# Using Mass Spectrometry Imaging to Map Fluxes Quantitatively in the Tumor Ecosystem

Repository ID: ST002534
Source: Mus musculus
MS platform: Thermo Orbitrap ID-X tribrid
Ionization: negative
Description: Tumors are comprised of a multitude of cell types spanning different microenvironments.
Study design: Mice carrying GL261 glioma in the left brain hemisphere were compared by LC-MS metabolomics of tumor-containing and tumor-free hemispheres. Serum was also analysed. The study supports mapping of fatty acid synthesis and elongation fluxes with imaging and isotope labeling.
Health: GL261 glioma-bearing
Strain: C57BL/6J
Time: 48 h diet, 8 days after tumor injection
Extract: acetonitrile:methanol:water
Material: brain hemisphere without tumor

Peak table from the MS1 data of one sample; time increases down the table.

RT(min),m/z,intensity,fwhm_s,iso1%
4.14,540.170,8.0e3,14,-
4.14,270.079,7.8e3,14,-
4.14,271.080,5.2e3,11,-
4.14,101.061,4.0e3,27,-
4.14,544.184,3.3e3,9,-
4.14,545.191,3.2e3,11,-
4.14,581.159,3.2e3,12,-
4.14,718.698,2.5e3,12,-
4.14,125.064,2.4e3,9,-
4.14,100.012,2.4e3,35,-
4.14,68.023,2.3e3,14,-
4.17,123.902,3.4e4,96,-
4.17,228.990,1.9e4,14,-
4.17,576.147,1.5e4,12,49
4.17,571.133,1.2e4,7,29
4.17,540.173,1.2e4,11,45
4.17,307.064,1.1e4,12,-
4.17,306.060,1.0e4,12,-
4.17,197.808,1.0e4,7,-
4.17,270.813,6.7e3,156,-
4.17,94.983,6.6e3,18,-
4.17,140.986,6.2e3,97,-
4.17,581.166,5.4e3,11,-
4.17,92.928,5.3e3,14,-
4.17,579.152,4.2e3,9,42
4.17,307.054,4.0e3,11,-
4.17,543.178,4.0e3,11,-
4.17,312.071,3.9e3,11,-
4.17,178.051,3.9e3,60,-
4.17,74.991,3.7e3,37,-
4.17,819.377,3.1e3,11,105
4.17,94.984,2.8e3,18,-
4.17,74.025,2.7e3,22,-
4.17,546.190,2.7e3,9,-
4.17,441.090,2.5e3,11,-
4.17,239.140,2.4e3,14,-
4.17,105.044,2.4e3,56,-
4.17,115.076,2.3e3,46,-
4.17,575.142,2.1e3,7,-
4.17,335.085,2.1e3,7,-
4.17,217.003,2.0e3,18,-
4.17,211.996,1.7e3,27,-
4.17,68.996,1.7e3,41,-
4.20,267.068,3.2e4,16,-
4.20,135.895,2.5e4,22,6
4.20,576.150,1.2e4,14,-
4.20,132.900,1.2e4,22,-
4.20,614.286,1.1e4,11,71
4.20,125.899,9.5e3,42,-
4.20,157.123,8.6e3,58,-
4.20,228.988,6.8e3,18,-
4.20,134.892,5.0e3,12,-
4.20,309.061,4.3e3,11,-
4.20,175.063,3.8e3,16,-
4.20,308.058,3.8e3,11,-
4.20,171.139,3.4e3,22,-
4.20,621.296,3.3e3,14,-
4.20,574.143,3.3e3,7,-
4.20,237.025,3.1e3,22,-
4.20,632.301,2.4e3,16,-
4.20,132.029,2.3e3,43,-
4.20,96.009,2.1e3,105,-
4.20,312.081,1.7e3,12,-
4.23,708.351,2.5e4,11,-
4.23,208.935,1.9e4,25,-
4.23,98.967,1.6e4,12,-
4.23,231.010,1.2e4,18,-
4.23,173.495,1.1e4,16,-
4.23,226.990,9.9e3,14,-
4.23,134.036,9.2e3,29,-
4.23,614.539,9.2e3,16,43
4.23,187.098,8.5e3,12,-
4.23,233.013,7.2e3,14,-
4.23,102.020,7.0e3,32,-
4.23,621.543,5.3e3,12,50
4.23,127.897,5.0e3,46,-
4.23,176.067,4.8e3,13,-
4.23,621.795,4.2e3,9,-
4.23,177.070,4.1e3,11,-
4.23,245.007,4.0e3,18,-
4.23,311.077,3.9e3,14,-
4.23,155.002,3.9e3,32,-
4.23,226.988,3.8e3,16,-
4.23,162.982,3.6e3,44,-
4.23,820.046,3.5e3,18,-
4.23,116.035,2.6e3,62,-
4.23,575.147,2.4e3,9,-
4.23,632.047,2.3e3,16,-
4.23,130.957,2.0e3,20,-
4.23,117.001,2.0e3,20,-
4.23,397.080,1.9e3,12,-
4.23,114.020,1.9e3,18,-
4.23,234.029,1.7e3,9,-
4.26,235.014,3.3e4,18,-
4.26,132.868,2.9e4,11,-
4.26,230.006,2.2e4,18,-
4.26,149.045,1.9e4,9,-
4.26,112.988,1.4e4,18,-
4.26,71.014,1.4e4,18,-
4.26,232.013,1.3e4,18,-
4.26,138.040,1.2e4,7,-
4.26,119.035,1.2e4,9,-
4.26,136.033,9.3e3,7,-
4.26,210.932,8.0e3,22,-
4.26,136.863,7.8e3,18,-
4.26,114.936,7.1e3,27,-
4.26,137.036,6.9e3,11,-
4.26,215.006,6.7e3,20,-
4.26,83.014,5.4e3,22,-
4.26,232.033,4.5e3,20,-
4.26,103.022,4.2e3,39,-
4.26,167.837,4.2e3,18,-
4.26,819.388,3.8e3,22,87
4.26,169.834,3.5e3,18,-
4.26,230.998,3.4e3,18,-
4.26,138.890,2.8e3,18,-
4.26,136.862,2.2e3,23,-
4.26,330.919,2.1e3,9,-
4.26,176.019,1.9e3,7,-
4.26,288.778,1.9e3,14,-
4.29,138.040,2.1e4,13,-
4.29,92.928,1.3e4,9,-
4.29,173.007,6.1e3,20,-
4.29,234.010,4.7e3,16,-
4.29,96.969,4.5e3,13,-
4.29,179.056,4.3e3,16,-
4.29,135.028,3.4e3,22,-
4.29,116.025,3.2e3,31,-
4.29,148.015,3.0e3,22,-
4.29,77.015,2.5e3,7,-
4.29,399.078,1.9e3,11,-
4.29,115.004,1.8e3,22,-
4.32,142.998,3.5e4,18,-
4.32,111.009,2.9e4,77,6
4.32,197.808,2.6e4,9,-
4.32,226.992,2.3e4,18,-
4.32,136.033,2.1e4,11,-
4.32,195.811,1.9e4,7,-
4.32,331.070,1.3e4,9,-
4.32,94.925,9.9e3,11,-
4.32,137.037,9.8e3,20,-
4.32,232.004,8.6e3,18,-
4.32,246.057,8.4e3,16,-
4.32,163.025,7.0e3,9,-
4.32,124.988,6.7e3,13,-
4.32,75.009,6.4e3,31,-
4.32,196.065,6.2e3,18,-
4.32,179.029,6.1e3,18,-
4.32,312.909,4.9e3,13,-
4.32,233.007,4.5e3,18,-
4.32,160.842,4.2e3,7,-
4.32,162.839,4.0e3,7,-
4.32,286.912,4.0e3,22,-
4.32,327.057,3.7e3,9,-
4.32,248.054,3.2e3,11,-
4.32,320.994,2.7e3,11,-
4.32,243.017,2.7e3,7,-
4.32,330.068,2.6e3,18,-
4.32,147.028,2.5e3,27,-
4.32,172.001,2.4e3,11,-
4.32,314.905,2.2e3,18,-
4.32,209.934,2.2e3,27,-
4.32,615.292,2.1e3,22,-
4.32,96.993,1.9e3,7,-
4.32,790.540,1.7e3,17,-
4.35,147.030,3.1e4,18,-
4.35,163.061,1.2e4,6,-
4.35,187.061,8.7e3,13,-
4.35,173.496,5.4e3,22,-
4.35,145.014,5.3e3,40,-
4.35,199.038,5.0e3,9,-
4.35,205.083,2.5e3,11,-
4.35,132.029,2.0e3,25,-
4.38,179.056,2.9e4,6,-
4.38,91.031,2.0e4,17,-
4.41,148.043,3.4e4,6,-
4.41,88.040,6.1e3,15,-
4.41,92.022,5.8e3,17,-
4.41,191.017,3.4e3,31,-
4.41,111.008,2.4e3,65,-
4.41,189.040,1.8e3,10,-
4.41,136.040,1.7e3,41,-
4.44,91.021,1.5e4,6,-
4.44,181.029,1.4e4,8,-
4.44,85.030,1.4e4,81,-
4.44,71.014,1.3e4,19,-
4.44,190.036,1.0e4,42,11
4.44,383.048,9.1e3,13,11
4.44,93.019,4.6e3,25,-
4.44,99.020,3.3e3,8,-
4.44,80.965,3.2e3,19,-
4.44,209.067,2.4e3,11,-
4.44,211.040,2.2e3,8,-
4.44,169.081,2.1e3,10,-
4.44,615.035,1.9e3,13,-
4.44,546.938,1.9e3,10,-
4.44,164.064,1.9e3,11,-
4.47,128.035,1.1e4,88,9
4.47,236.005,9.6e3,65,-
4.47,149.047,9.6e3,10,-
